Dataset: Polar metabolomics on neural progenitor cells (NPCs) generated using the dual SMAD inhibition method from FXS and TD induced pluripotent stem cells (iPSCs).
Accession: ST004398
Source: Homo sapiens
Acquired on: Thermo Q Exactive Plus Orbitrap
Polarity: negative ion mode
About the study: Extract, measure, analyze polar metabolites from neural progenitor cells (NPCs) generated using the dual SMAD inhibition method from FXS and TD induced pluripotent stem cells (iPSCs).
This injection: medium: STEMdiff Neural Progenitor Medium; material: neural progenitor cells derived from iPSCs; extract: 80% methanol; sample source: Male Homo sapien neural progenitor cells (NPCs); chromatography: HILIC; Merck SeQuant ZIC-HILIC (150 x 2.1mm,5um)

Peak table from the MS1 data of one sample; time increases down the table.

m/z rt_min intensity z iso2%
546.971 9.98 1.7e5 - -
108.055 10.00 1.1e6 - -
110.043 10.00 7.5e5 - -
104.024 10.00 7.2e5 - -
164.082 10.00 6.9e5 - -
218.104 10.00 4.2e5 - -
123.030 10.00 4.2e5 - -
95.060 10.00 3.6e5 - -
723.913 10.00 3.5e5 - -
149.082 10.00 3.0e5 - -
121.059 10.00 2.9e5 - -
231.100 10.00 2.8e5 - -
156.041 10.00 2.2e5 - -
154.025 10.00 2.1e5 - -
85.028 10.00 2.1e5 - -
204.052 10.00 2.1e5 - -
181.051 10.00 2.0e5 - -
192.041 10.00 2.0e5 - -
122.054 10.00 1.9e5 - -
139.061 10.00 1.8e5 - -
124.059 10.00 1.7e5 - -
84.044 10.00 1.6e5 - -
192.088 10.00 1.6e5 - -
253.121 10.00 1.6e5 - -
234.063 10.00 1.5e5 - -
241.121 10.00 1.4e5 - -
160.087 10.00 1.4e5 - -
647.916 10.01 1.3e5 - -
189.051 10.03 8.9e5 - -
272.000 10.03 2.0e5 - -
106.043 10.03 1.9e5 - -
163.069 10.03 1.7e5 - -
73.015 10.03 1.4e5 - -
587.031 10.03 1.5e5 - -
289.116 10.05 9.8e5 1 -
317.099 10.05 2.3e5 - -
387.093 10.05 2.3e5 - -
131.060 10.05 1.4e5 - -
129.018 10.05 1.3e5 - -
625.947 10.05 2.9e5 - -
117.020 10.07 8.4e5 - -
122.071 10.07 4.4e5 - -
187.081 10.07 2.8e5 - -
186.067 10.07 2.2e5 - -
308.978 10.07 2.0e5 - -
85.003 10.07 1.9e5 - -
143.045 10.07 1.7e5 - -
96.019 10.07 1.5e5 - -
165.066 10.07 1.4e5 - -
185.111 10.07 1.3e5 - -
314.906 10.10 7.8e5 - -
536.069 10.10 4.7e5 1 -
362.051 10.10 3.1e5 - -
262.963 10.10 2.7e5 - -
412.883 10.10 2.7e5 - -
119.043 10.10 1.9e5 - -
434.865 10.10 1.7e5 - -
141.020 10.10 1.6e5 - -
454.839 10.10 1.5e5 - -
215.105 10.10 1.4e5 - -
219.052 10.10 1.4e5 - -
426.012 10.10 1.6e5 - -
314.880 10.12 3.3e5 - -
241.012 10.15 4.6e5 - -
170.996 10.15 2.3e5 - -
338.989 10.15 1.9e5 - -
216.916 10.15 1.4e5 - -
342.929 10.15 1.3e5 - -
349.054 10.15 2.1e5 - -
357.000 10.17 5.6e5 1 -
90.026 10.17 2.4e5 - -
378.981 10.17 1.9e5 - -
129.038 10.17 1.6e5 - -
126.055 10.17 1.4e5 - -
118.950 10.19 2.1e5 - -
545.103 10.19 1.6e5 - -
563.114 10.22 5.8e5 1 -
103.039 10.22 1.5e5 - -
282.963 10.22 1.5e5 - -
393.008 10.24 3.8e5 1 -
473.082 10.24 1.3e5 - -
96.008 10.26 9.9e5 - -
191.057 10.26 9.2e5 - -
205.073 10.26 7.8e5 - -
193.072 10.26 7.0e5 - -
200.057 10.26 6.9e5 - -
160.062 10.26 6.8e5 - -
115.014 10.26 6.1e5 - -
149.054 10.26 4.4e5 - -
97.003 10.26 3.9e5 - -
207.088 10.26 3.9e5 - -
180.041 10.26 3.5e5 - -
164.057 10.26 3.3e5 - -
109.003 10.26 3.1e5 - -
206.068 10.26 2.9e5 - -
76.987 10.26 2.9e5 - -
215.068 10.26 2.8e5 - -
124.014 10.26 2.8e5 - -
156.041 10.26 2.7e5 - -
121.003 10.26 2.4e5 - -
151.025 10.26 2.2e5 - -
195.052 10.26 2.2e5 - -
152.082 10.26 2.2e5 - -
112.003 10.26 2.1e5 - -
235.084 10.26 2.0e5 - -
280.096 10.26 2.0e5 - -
139.061 10.26 2.0e5 - -
188.046 10.26 2.0e5 - -
209.067 10.26 1.9e5 - -
459.066 10.26 1.8e5 - -
310.106 10.26 1.7e5 - -
245.116 10.26 1.7e5 - -
236.094 10.26 1.7e5 - -
265.085 10.26 1.6e5 - -
421.066 10.26 1.6e5 - -
262.095 10.26 1.5e5 - -
272.115 10.26 1.5e5 - -
461.028 10.27 7.5e5 1 -
569.239 10.27 2.0e5 1 -
444.020 10.27 1.5e5 - -
158.046 10.29 1.2e6 - -
190.073 10.29 1.2e6 - -
120.019 10.29 1.1e6 - -
117.020 10.29 1.1e6 - -
213.089 10.29 1.0e6 - -
210.078 10.29 1.0e6 - -
147.030 10.29 9.8e5 - -
196.062 10.29 9.3e5 - -
183.067 10.29 9.1e5 - -
151.037 10.29 9.0e5 - -
89.013 10.29 8.4e5 - -
185.082 10.29 8.4e5 - -
212.094 10.29 7.9e5 - -
159.030 10.29 7.6e5 - -
151.050 10.29 7.5e5 - -
132.019 10.29 7.5e5 - -
162.078 10.29 7.4e5 - -
156.056 10.29 7.3e5 - -
155.035 10.29 7.3e5 - -
162.030 10.29 7.3e5 - -
176.046 10.29 7.2e5 - -
203.093 10.29 7.0e5 - -
199.062 10.29 6.8e5 - -
158.035 10.29 6.8e5 - -
142.040 10.29 6.7e5 - -
149.035 10.29 6.7e5 - -
199.073 10.29 6.7e5 - -
135.066 10.29 6.4e5 - -
169.051 10.29 6.2e5 - -
172.051 10.29 6.2e5 - -
211.073 10.29 6.1e5 - -
203.057 10.29 5.9e5 - -
118.003 10.29 5.6e5 - -
190.061 10.29 5.5e5 - -
176.057 10.29 5.5e5 - -
218.068 10.29 5.4e5 - -
217.073 10.29 5.1e5 - -
219.088 10.29 4.9e5 - -
143.035 10.29 4.9e5 - -
117.045 10.29 4.6e5 - -
180.077 10.29 4.6e5 - -
148.062 10.29 4.5e5 - -
189.041 10.29 4.4e5 - -
213.078 10.29 4.3e5 - -
170.046 10.29 4.2e5 - -
187.073 10.29 4.2e5 - -
115.029 10.29 4.2e5 - -
212.057 10.29 4.0e5 - -
215.093 10.29 3.9e5 - -
227.068 10.29 3.8e5 - -
144.019 10.29 3.7e5 - -
172.070 10.29 3.6e5 - -
201.089 10.29 3.3e5 - -
136.014 10.29 3.3e5 - -
192.077 10.29 3.2e5 - -
251.105 10.29 3.2e5 - -
194.056 10.29 2.9e5 - -
216.052 10.29 2.7e5 - -
197.083 10.29 2.7e5 - -
204.052 10.29 2.7e5 - -
160.070 10.29 2.7e5 - -
268.095 10.29 2.6e5 - -
123.038 10.29 2.6e5 - -
249.089 10.29 2.6e5 - -
153.066 10.29 2.5e5 - -
201.041 10.29 2.4e5 - -
170.071 10.29 2.4e5 - -
254.105 10.29 2.3e5 - -
129.045 10.29 2.3e5 - -
188.082 10.29 2.3e5 - -
629.276 10.29 2.3e5 - -
238.073 10.29 2.2e5 - -
168.077 10.29 2.2e5 - -
215.057 10.29 2.1e5 - -
171.030 10.29 2.1e5 - -
245.079 10.29 2.0e5 - -
122.054 10.29 2.0e5 - -
248.079 10.29 1.9e5 - -
199.098 10.29 1.9e5 - -
181.072 10.29 1.9e5 - -
